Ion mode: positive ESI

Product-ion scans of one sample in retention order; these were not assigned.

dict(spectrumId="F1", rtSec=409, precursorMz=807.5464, msms={807.5427: 999, 805.5571: 221, 729.2051: 86, 659.2858: 84, 747.2123: 54, 660.2928: 44, 581.2469: 32, 727.2087: 24, 174.0836: 14, 730.2033: 14})

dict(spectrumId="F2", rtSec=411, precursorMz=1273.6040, msms={637.3051: 999, 581.2419: 443, 638.3081: 415, 582.2449: 108, 639.3143: 94, 659.2881: 86, 583.2523: 44, 525.1804: 42, 660.2961: 28, 393.0869: 20})

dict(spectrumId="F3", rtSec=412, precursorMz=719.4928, msms={719.4925: 999, 659.2844: 36, 184.0745: 14, 660.2843: 11, 661.3077: 9, 717.2541: 9, 519.2489: 7})

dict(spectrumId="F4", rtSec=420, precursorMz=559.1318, msms={559.1318: 999, 184.8884: 68, 357.0688: 55, 301.2083: 44, 302.2081: 29, 355.0701: 29})

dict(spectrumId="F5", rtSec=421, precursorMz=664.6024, msms={664.6030: 999, 380.3329: 48, 311.2958: 37, 402.3179: 26, 622.0364: 21})

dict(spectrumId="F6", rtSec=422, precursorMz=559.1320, msms={559.1328: 999, 357.0672: 60, 184.8893: 33, 282.0458: 25, 286.0150: 25, 281.0497: 24, 207.0364: 24, 515.2358: 23})

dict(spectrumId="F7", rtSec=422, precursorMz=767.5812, msms={357.2778: 999, 358.2832: 358, 261.1849: 68, 243.2093: 67, 195.1410: 56, 339.2713: 56, 235.1683: 49, 321.2581: 47, 355.2654: 37, 701.4883: 37, 163.1487: 36, 175.1498: 36, 359.2856: 34, 93.0719: 31, 489.2725: 30, 221.1514: 29})

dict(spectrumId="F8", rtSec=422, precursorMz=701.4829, msms={701.4796: 999, 698.6035: 72, 699.6157: 46, 644.0170: 27, 659.2980: 27, 699.2987: 27})

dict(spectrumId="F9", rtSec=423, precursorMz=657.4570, msms={657.4538: 999, 357.2777: 84, 121.1009: 25})

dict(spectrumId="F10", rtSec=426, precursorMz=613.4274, msms={613.4271: 999, 328.2325: 162, 327.2269: 100, 357.2813: 62, 284.8174: 58, 283.2690: 49, 611.3195: 38})

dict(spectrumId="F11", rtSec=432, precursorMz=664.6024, msms={664.6038: 999, 311.2975: 44, 380.3340: 43, 661.4686: 40, 184.8902: 37, 136.0651: 34, 264.8441: 29, 662.5809: 28, 662.4808: 27, 283.2628: 26, 266.2819: 24, 199.9187: 23, 381.3311: 23, 312.2999: 22})

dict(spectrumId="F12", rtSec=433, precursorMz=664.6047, msms={664.6038: 999, 380.3322: 58, 622.0299: 43, 136.0611: 40, 311.2975: 37, 195.9206: 30, 662.4977: 30, 551.3286: 28, 497.2695: 26, 121.1001: 23, 117.9592: 22})

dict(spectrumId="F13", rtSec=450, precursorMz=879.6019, msms={879.6017: 999, 877.5801: 38})

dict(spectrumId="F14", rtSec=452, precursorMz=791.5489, msms={791.5505: 999})

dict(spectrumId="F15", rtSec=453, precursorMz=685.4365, msms={685.4370: 999, 641.1900: 22})

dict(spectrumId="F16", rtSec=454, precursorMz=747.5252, msms={747.5237: 999, 184.0734: 14, 312.2993: 11, 685.4324: 6})

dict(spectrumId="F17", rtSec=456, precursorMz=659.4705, msms={659.4714: 999, 495.2668: 107, 551.3265: 59, 607.3865: 48, 439.2072: 43, 357.2802: 17, 383.1386: 17, 496.2738: 16, 136.0631: 14, 552.3274: 13, 440.2044: 11, 657.4420: 8})

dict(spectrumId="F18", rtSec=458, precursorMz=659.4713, msms={659.4716: 999, 495.2674: 102, 551.3324: 74, 439.2025: 44, 607.3906: 34, 496.2720: 27, 552.3279: 16, 357.2801: 14, 203.1805: 10, 136.0615: 9, 608.3978: 9, 383.1497: 9, 184.8889: 7, 375.2024: 6, 133.0999: 6})

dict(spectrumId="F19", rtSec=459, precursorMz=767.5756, msms={357.2794: 999, 358.2809: 294, 339.2683: 70, 221.1512: 45, 713.5429: 42, 247.1676: 36, 179.0025: 35, 135.1177: 30, 275.2023: 27, 321.2583: 26, 175.1498: 23, 355.2640: 23, 215.1791: 23, 228.9983: 23, 201.1643: 22, 340.2714: 22, 194.9919: 21, 161.1360: 21, 359.2805: 21, 207.1415: 21})

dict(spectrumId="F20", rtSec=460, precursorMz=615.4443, msms={615.4463: 999, 355.0702: 360, 329.2433: 298, 357.0660: 291, 356.0703: 213, 223.0640: 192, 285.0114: 158, 267.0013: 137, 286.0085: 122, 287.0106: 104, 371.1032: 95, 268.0003: 92, 73.0468: 88, 149.0432: 76, 360.0273: 75, 358.0707: 71, 343.0225: 67, 268.9933: 66, 299.0653: 64, 181.0853: 63, 359.0629: 58, 225.0415: 57, 147.0656: 53, 374.0960: 50, 613.4314: 49, 375.0751: 49, 341.0188: 48, 224.0625: 45, 281.0481: 44, 184.8896: 44, 226.0461: 41, 300.0596: 41, 558.0212: 41, 613.5682: 41})

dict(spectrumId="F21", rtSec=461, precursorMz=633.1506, msms={633.1490: 999, 357.0673: 65, 355.0698: 48, 287.0090: 28, 356.0757: 28, 223.0641: 26, 333.1165: 26, 358.0641: 23, 225.0436: 20, 299.0602: 19, 285.0078: 17, 343.0186: 15, 268.9995: 15, 359.0653: 13, 301.0580: 13, 334.1215: 11, 361.0288: 11, 359.0264: 10, 373.0977: 10, 281.0467: 10, 286.0040: 10, 80.9474: 9, 224.0636: 8, 147.0702: 8, 283.0528: 8, 149.0430: 7})

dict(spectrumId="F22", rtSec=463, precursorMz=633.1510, msms={633.1505: 999, 357.0776: 95, 225.0542: 43, 355.0766: 39, 301.0624: 37, 149.0457: 32})

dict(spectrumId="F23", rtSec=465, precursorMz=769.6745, msms={769.6743: 999, 357.2771: 472, 179.0013: 335, 229.0007: 197, 213.0042: 188, 197.0130: 177, 194.9964: 171, 358.2877: 123, 195.9974: 71, 164.9841: 67, 232.9948: 67, 265.0750: 65, 435.2844: 63, 326.8142: 61, 180.9805: 59, 180.0023: 56, 263.0948: 54, 210.9942: 50})

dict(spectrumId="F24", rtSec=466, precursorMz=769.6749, msms={769.6761: 999, 179.0020: 309, 213.0061: 172, 194.9936: 166, 164.9868: 163, 197.0095: 160, 357.2776: 154, 435.2768: 124, 210.9870: 117, 281.1053: 84, 214.9838: 79, 229.0046: 68, 195.9950: 67, 180.9980: 57, 180.9779: 56, 180.0006: 54, 211.9944: 53, 339.2667: 53, 164.9209: 52, 436.2724: 50, 450.2993: 49})

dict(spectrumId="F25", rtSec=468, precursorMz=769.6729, msms={769.6710: 999, 179.0015: 413, 194.9939: 303, 197.0115: 277, 213.0050: 233, 210.9918: 165, 357.2841: 157, 435.2743: 136, 281.1061: 136, 211.9910: 121, 180.9810: 107, 164.9831: 105, 184.0743: 94, 229.0026: 90, 267.0883: 86, 198.9926: 82, 214.9894: 74, 283.0980: 70, 180.0006: 61, 230.0048: 61, 284.8144: 57, 214.0096: 51, 297.1012: 50})

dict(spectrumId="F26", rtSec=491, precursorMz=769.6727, msms={769.6729: 999, 179.0011: 205, 197.0127: 161, 194.9967: 156, 213.0065: 142, 229.0017: 108, 210.9929: 94, 435.2806: 90, 164.9846: 87, 180.9790: 69, 198.9913: 67, 281.1020: 65, 267.0903: 64, 180.0029: 54, 449.2964: 52, 196.9780: 45, 214.9865: 44, 249.0806: 40, 195.9973: 38, 230.0025: 34, 198.0106: 33, 247.0166: 31, 436.2801: 27, 287.1992: 26, 268.0936: 26, 419.2497: 25, 164.9256: 24, 148.0059: 24, 214.0032: 24, 298.1012: 22, 181.9814: 21, 165.9798: 20})

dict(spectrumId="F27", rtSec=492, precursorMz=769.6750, msms={769.6744: 999, 179.0015: 393, 194.9969: 299, 213.0063: 202, 229.0028: 169, 180.9812: 140, 197.0136: 123, 435.2812: 105, 214.9856: 89, 198.9892: 83, 281.1056: 73, 164.9852: 71, 436.2798: 62, 449.2943: 60, 210.9915: 50, 164.9188: 49, 214.0030: 43, 249.0778: 43, 180.0020: 42, 265.0840: 41, 417.2693: 41, 431.2821: 38, 198.0140: 38, 230.0032: 35, 267.0897: 35, 284.8136: 34, 182.9947: 33, 450.2950: 31, 215.9900: 28, 182.9762: 28, 283.0836: 27, 196.9763: 25, 181.9803: 24, 231.0239: 24, 437.2776: 24, 184.0721: 24})

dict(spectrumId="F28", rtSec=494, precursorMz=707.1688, msms={707.1677: 999, 357.0679: 71, 184.0727: 70, 355.0726: 37, 356.0709: 32, 301.0590: 27, 285.0107: 18, 361.0241: 18, 282.0554: 17, 300.0616: 17, 299.0672: 17, 223.0639: 16, 164.9189: 16, 341.0181: 15, 359.0229: 15, 225.0553: 15, 358.0726: 14, 267.0025: 14, 281.0526: 13, 371.1020: 13, 224.0623: 12, 431.0861: 12, 648.4266: 11, 185.0719: 11, 149.0448: 11, 268.9971: 11, 287.0132: 11, 227.0389: 10, 651.5511: 10, 343.0211: 9, 651.4688: 8})

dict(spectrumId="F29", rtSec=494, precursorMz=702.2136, msms={355.0700: 999, 299.0607: 407, 223.0647: 392, 356.0711: 308, 359.0285: 293, 184.0727: 262, 371.1015: 239, 429.0907: 236, 357.0682: 197, 285.0107: 194, 341.0175: 187, 267.0009: 176, 281.0519: 168, 225.0451: 136, 224.0650: 134, 372.0993: 115, 430.0887: 103, 360.0273: 93, 149.0448: 92, 416.3182: 79, 73.0469: 77, 417.3211: 76, 286.0081: 69, 445.1238: 65, 358.0677: 65, 323.2764: 65, 282.0528: 64, 373.1028: 63, 297.0838: 62, 342.0172: 61, 342.2852: 60, 341.2854: 58, 446.1215: 58, 300.0645: 57, 226.0400: 54, 207.0323: 46})

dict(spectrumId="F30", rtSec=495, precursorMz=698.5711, msms={355.0706: 999, 416.3148: 592, 359.0272: 400, 223.0633: 356, 299.0632: 348, 341.2866: 259, 429.0865: 246, 323.2705: 195, 356.0717: 177, 266.9969: 176, 281.0507: 165, 371.1003: 154, 695.5261: 154, 341.0204: 130, 285.0081: 125, 417.3169: 125, 225.0426: 118, 184.0718: 103, 696.5292: 94, 207.0336: 78, 149.0476: 63, 342.2899: 61, 224.0603: 59, 267.9967: 54, 445.1193: 54, 430.0859: 54, 255.2098: 53, 226.0423: 53, 297.0829: 52, 357.0660: 52, 149.1322: 51, 300.0607: 51, 321.2257: 50, 373.0797: 48, 415.0336: 48, 342.0111: 46})

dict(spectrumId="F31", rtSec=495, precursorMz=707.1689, msms={707.1685: 999, 355.0689: 73, 184.0724: 61, 357.0728: 46, 356.0718: 43, 285.0074: 27, 360.0290: 27, 361.0285: 26, 373.1003: 24, 223.0628: 23, 299.0615: 22, 431.0818: 18, 149.0446: 18, 372.1017: 18, 225.0437: 18, 301.0556: 16, 359.0307: 16, 342.0211: 16, 651.5336: 16, 283.0489: 14, 374.0985: 14, 362.0303: 13, 286.0111: 13, 73.0481: 13, 297.0857: 13, 432.0838: 13, 281.0499: 12, 268.0020: 12, 343.0128: 12, 267.0083: 11, 648.4435: 10, 282.0465: 9, 300.0693: 9, 358.0671: 9, 287.0090: 8, 371.1122: 8})

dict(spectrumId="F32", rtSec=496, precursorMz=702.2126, msms={355.0714: 999, 299.0608: 327, 359.0269: 326, 371.1000: 325, 416.3164: 325, 356.0717: 269, 223.0629: 255, 184.0732: 232, 341.0163: 216, 429.0901: 214, 285.0114: 206, 267.0038: 182, 281.0520: 163, 357.0677: 160, 323.2772: 153, 341.2854: 133, 417.3156: 118, 224.0641: 114, 342.0157: 102, 149.0443: 101, 207.0314: 100, 300.0677: 99, 430.0943: 96, 297.0818: 95, 324.2769: 89, 360.0265: 80, 342.2830: 75, 373.1032: 74, 372.1045: 73, 361.0258: 67, 225.0376: 66, 445.1205: 64, 415.0382: 60, 268.9953: 58, 105.0722: 57, 298.0862: 54})

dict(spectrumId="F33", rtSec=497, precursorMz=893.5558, msms={539.2407: 999, 893.5548: 336, 540.2460: 318, 615.2589: 167, 583.2274: 51, 614.2543: 49, 541.2545: 39, 542.2303: 38})

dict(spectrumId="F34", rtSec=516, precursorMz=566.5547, msms={264.2698: 999, 282.2797: 261, 265.2727: 216, 310.3109: 119, 252.2683: 117, 283.2846: 58, 164.9191: 52, 564.6003: 46, 311.3108: 39, 299.3053: 34, 253.2735: 34, 564.6481: 34, 292.2965: 31, 549.5421: 30, 327.3347: 27, 548.5447: 25, 281.2917: 23})

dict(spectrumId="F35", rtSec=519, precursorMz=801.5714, msms={801.5711: 999, 228.2030: 14, 656.9821: 13})

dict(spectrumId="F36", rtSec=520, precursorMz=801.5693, msms={801.5708: 999, 162.9065: 50, 502.2576: 31})

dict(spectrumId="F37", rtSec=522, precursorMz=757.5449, msms={757.5444: 999, 755.5520: 10, 227.2054: 9, 337.2568: 9, 487.2646: 9, 82.9449: 8, 480.2750: 8})

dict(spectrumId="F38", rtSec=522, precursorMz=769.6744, msms={769.6729: 999, 179.0013: 260, 197.0106: 204, 229.0027: 203, 194.9963: 197, 213.0055: 158, 180.9810: 142, 180.0028: 93, 435.2810: 92, 164.9852: 92, 210.9915: 76, 281.1034: 75, 267.0898: 65, 198.9914: 45, 249.0835: 43, 449.2926: 40, 196.9759: 40, 214.9868: 40, 268.0932: 33, 195.9954: 28, 250.0775: 28, 214.0056: 28, 418.2657: 26, 283.0828: 26, 766.5618: 25, 282.1061: 24, 192.9800: 23, 451.2874: 23, 182.9791: 22, 263.0915: 21, 767.5238: 21, 166.9848: 20, 197.9747: 20, 436.2847: 19, 165.9871: 19, 230.0030: 18})

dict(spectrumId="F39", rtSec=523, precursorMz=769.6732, msms={769.6736: 999, 179.0014: 440, 194.9961: 358, 229.0017: 161, 197.0103: 151, 213.0047: 133, 180.9801: 126, 180.0017: 106, 210.9900: 104, 164.9844: 93, 198.9913: 90, 214.9846: 88, 267.0886: 80, 281.1032: 75, 196.9747: 67, 435.2789: 62, 249.0758: 49, 263.0956: 46, 449.2960: 42, 195.9930: 38, 283.0872: 35, 436.2773: 35, 198.0128: 33, 651.5361: 31, 230.0017: 29, 217.0003: 25, 297.1027: 24, 182.9948: 23, 247.0167: 23, 214.0052: 21, 451.2698: 21, 417.2658: 20, 182.9774: 20, 517.3862: 19, 250.0815: 19, 199.9895: 18})

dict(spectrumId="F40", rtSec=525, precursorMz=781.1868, msms={781.1871: 999, 357.0688: 135, 355.0695: 96, 356.0700: 79, 223.0644: 63, 359.0289: 44, 373.0966: 43, 285.0117: 43, 299.0645: 43, 281.0508: 35, 267.0006: 34, 300.0629: 33, 361.0273: 30, 301.0625: 29, 149.0445: 28, 371.1012: 28, 342.0191: 28, 224.0619: 27, 430.0902: 26, 358.0699: 25, 372.1033: 24, 268.9958: 22, 341.0164: 21, 360.0285: 21, 283.0509: 20, 429.0904: 20, 282.0510: 20, 431.0896: 18, 225.0555: 18, 343.0153: 17, 287.0096: 15, 148.0037: 14, 374.1044: 14, 298.0869: 14, 344.0167: 14, 502.2558: 13})
